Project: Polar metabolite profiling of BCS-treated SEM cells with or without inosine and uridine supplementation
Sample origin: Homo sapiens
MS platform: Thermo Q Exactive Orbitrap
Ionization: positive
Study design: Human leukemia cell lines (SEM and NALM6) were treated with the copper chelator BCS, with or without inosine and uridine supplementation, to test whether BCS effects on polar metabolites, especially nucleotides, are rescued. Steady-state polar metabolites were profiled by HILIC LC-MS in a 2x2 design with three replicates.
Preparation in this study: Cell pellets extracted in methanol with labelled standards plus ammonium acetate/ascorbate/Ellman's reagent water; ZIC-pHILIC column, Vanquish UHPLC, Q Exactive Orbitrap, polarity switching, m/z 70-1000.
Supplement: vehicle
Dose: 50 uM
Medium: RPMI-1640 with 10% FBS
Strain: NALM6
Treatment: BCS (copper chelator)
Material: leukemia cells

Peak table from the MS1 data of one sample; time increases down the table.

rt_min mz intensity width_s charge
8.43 354.336 1.8e5 17 -
8.43 105.074 1.8e5 16 -
8.43 174.128 1.4e5 10 -
8.45 155.042 8.9e5 10 -
8.45 375.040 7.6e5 24 1
8.45 384.114 5.0e5 11 -
8.45 227.114 3.9e5 14 -
8.45 416.066 3.6e5 33 -
8.45 146.165 3.3e5 22 -
8.45 139.050 2.4e5 10 -
8.45 130.035 2.2e5 21 -
8.45 498.108 2.1e5 8 -
8.45 278.124 1.9e5 34 -
8.45 82.065 1.9e5 10 -
8.45 302.098 1.8e5 9 -
8.46 219.097 4.8e5 16 -
8.46 106.086 4.0e5 30 -
8.46 172.060 3.9e5 21 -
8.46 130.061 3.6e5 17 -
8.46 184.058 3.4e5 7 -
8.48 130.088 8.0e5 8 -
8.48 184.062 7.4e5 14 -
8.48 153.077 6.7e5 11 -
8.48 507.114 5.3e5 15 -
8.48 89.055 4.2e5 14 -
8.48 368.091 3.9e5 10 -
8.48 86.096 3.7e5 7 -
8.48 80.049 3.7e5 11 -
8.48 85.052 3.4e5 5 -
8.48 75.031 2.9e5 13 -
8.48 85.041 1.7e5 13 -
8.50 85.028 8.9e5 22 -
8.50 339.107 6.1e5 10 -
8.50 355.068 4.1e5 14 -
8.50 107.065 3.7e5 13 -
8.50 153.071 3.5e5 14 -
8.50 120.044 2.4e5 38 -
8.50 202.071 1.8e5 21 -
8.52 148.070 8.8e5 14 -
8.52 331.069 4.0e5 7 -
8.52 332.077 2.5e5 10 -
8.52 519.205 1.8e5 7 -
8.52 123.100 1.7e5 118 -
8.54 185.071 8.8e5 33 -
8.54 346.061 3.3e5 7 -
8.54 222.029 2.8e5 7 -
8.54 380.167 2.6e5 132 -
8.54 130.123 2.4e5 49 -
8.54 130.064 2.3e5 17 -
8.54 400.253 2.0e5 167 -
8.54 420.072 1.6e5 9 -
8.56 238.045 5.4e5 10 -
8.56 130.066 2.2e5 21 -
8.56 708.488 1.8e5 55 -
8.56 71.073 1.8e5 32 -
8.58 198.053 5.6e5 10 -
8.58 249.119 2.8e5 36 -
8.58 375.091 2.3e5 10 -
8.58 620.435 2.2e5 16 -
8.58 265.111 1.9e5 30 -
8.60 186.053 4.4e5 16 -
8.60 281.061 3.3e5 40 -
8.60 392.062 2.2e5 15 -
8.60 132.074 1.7e5 7 -
8.62 184.138 6.8e5 32 -
8.62 148.014 5.0e5 10 -
8.62 409.089 2.0e5 14 -
8.62 297.134 1.4e5 122 -
8.62 263.054 1.2e5 13 -
8.64 98.984 8.1e5 16 -
8.64 427.100 6.9e5 11 -
8.64 165.087 5.2e5 6 -
8.64 394.078 4.6e5 3 -
8.64 147.071 3.3e5 13 -
8.64 309.227 2.9e5 76 -
8.64 129.102 2.4e5 14 -
8.64 176.092 2.2e5 22 -
8.64 96.044 1.9e5 53 -
8.64 79.043 1.7e5 14 -
8.64 221.003 1.7e5 10 -
8.66 220.081 6.5e5 16 -
8.66 445.978 2.2e5 17 -
8.66 214.180 2.1e5 221 -
8.67 442.037 2.4e5 33 -
8.67 543.026 2.3e5 17 -
8.67 811.602 2.3e5 60 -
8.67 194.102 2.2e5 18 -
8.67 660.103 1.4e5 11 -
8.67 181.990 1.2e5 13 -
8.69 195.123 5.9e5 213 -
8.69 530.055 3.8e5 15 -
8.69 345.105 3.5e5 17 -
8.69 136.039 2.9e5 71 -
8.69 177.033 2.5e5 14 -
8.69 532.385 2.3e5 87 -
8.69 198.149 1.7e5 204 -
8.69 384.295 1.3e5 10 -
8.71 239.149 6.9e5 125 -
8.71 184.009 5.6e5 22 -
8.71 130.011 3.0e5 15 -
8.71 630.083 3.0e5 17 -
8.71 92.046 2.7e5 21 -
8.71 298.096 2.6e5 15 -
8.71 732.552 2.2e5 54 -
8.71 272.999 2.2e5 18 -
8.71 377.166 2.1e5 16 -
8.71 444.331 2.0e5 44 -
8.71 560.078 1.8e5 14 -
8.71 184.053 1.6e5 21 -
8.71 234.097 1.3e5 13 -
8.71 179.064 1.2e5 38 -
8.71 344.227 1.2e5 28 -
8.73 488.358 2.4e5 90 -
8.73 691.137 2.2e5 13 -
8.73 340.988 1.7e5 16 -
8.73 295.211 1.5e5 17 -
8.73 283.175 1.2e5 17 -
8.73 305.050 1.0e5 9 -
8.73 191.045 1.0e5 11 -
8.75 376.026 4.3e5 13 -
8.75 150.128 3.0e5 117 -
8.75 505.372 2.3e5 11 -
8.75 126.266 1.6e5 15 -
8.75 211.169 1.6e5 177 -
8.75 200.164 1.5e5 35 -
8.75 81.045 1.4e5 13 -
8.77 309.079 5.7e5 13 -
8.77 184.085 4.5e5 23 -
8.77 214.047 3.1e5 16 -
8.77 438.378 2.1e5 66 -
8.77 155.045 1.9e5 149 -
8.77 248.076 1.9e5 11 -
8.77 430.036 1.9e5 11 -
8.77 128.071 1.8e5 145 -
8.77 356.042 1.7e5 15 -
8.77 154.050 1.6e5 77 -
8.77 113.071 1.3e5 24 -
8.77 91.054 1.2e5 9 -
8.79 190.047 5.0e5 12 -
8.79 298.035 3.0e5 12 -
8.79 256.175 1.8e5 10 -
8.79 127.050 1.6e5 20 -
8.79 438.095 1.5e5 23 -
8.79 364.072 1.3e5 17 -
8.79 199.017 1.3e5 8 -
8.79 147.055 1.3e5 9 -
8.79 284.053 1.2e5 17 -
8.79 262.092 1.1e5 9 -
8.79 323.061 1.1e5 11 -
8.79 302.063 1.0e5 9 -
8.81 310.112 5.7e5 16 -
8.81 357.038 4.8e5 18 -
8.81 278.063 4.1e5 13 -
8.81 130.045 4.0e5 14 -
8.81 292.102 2.1e5 15 -
8.81 196.006 1.6e5 15 -
8.81 415.008 1.4e5 25 -
8.81 782.566 1.4e5 40 -
8.83 294.101 8.1e5 12 -
8.83 378.150 5.3e5 20 -
8.83 306.058 2.7e5 10 -
8.83 329.061 2.5e5 15 -
8.83 355.011 2.3e5 12 -
8.83 245.076 1.6e5 54 -
8.83 210.977 1.5e5 15 -
8.83 158.045 1.2e5 8 -
8.83 393.082 1.0e5 15 -
8.85 454.119 5.0e5 20 -
8.85 155.010 3.9e5 12 -
8.85 248.053 3.2e5 13 -
8.85 160.060 2.9e5 71 -
8.85 448.047 2.1e5 16 -
8.85 311.068 2.1e5 10 -
8.85 147.092 1.7e5 118 -
8.85 758.567 1.5e5 81 -
8.85 360.150 1.1e5 8 -
8.85 121.045 1.1e5 11 -
8.85 175.148 1.0e5 35 -
8.85 95.060 9.9e4 7 -
8.87 315.079 6.4e5 17 -
8.87 409.077 3.5e5 15 -
8.87 353.020 3.4e5 7 -
8.87 478.084 2.8e5 24 -
8.87 184.087 2.6e5 25 -
8.87 261.071 2.2e5 13 -
8.87 375.002 2.0e5 14 -
8.87 388.998 1.8e5 18 -
8.87 677.080 1.8e5 10 -
8.87 703.573 1.7e5 71 -
8.87 124.039 1.4e5 77 -
8.87 746.567 1.4e5 18 -
8.87 123.092 1.4e5 18 -
8.87 353.324 9.8e4 12 -
8.89 437.092 9.0e5 25 -
8.89 584.145 7.1e5 17 -
8.89 367.016 4.2e5 9 -
8.89 250.998 3.3e5 18 -
8.89 251.095 2.6e5 17 -
8.89 198.185 2.1e5 183 -
8.89 356.086 1.9e5 12 -
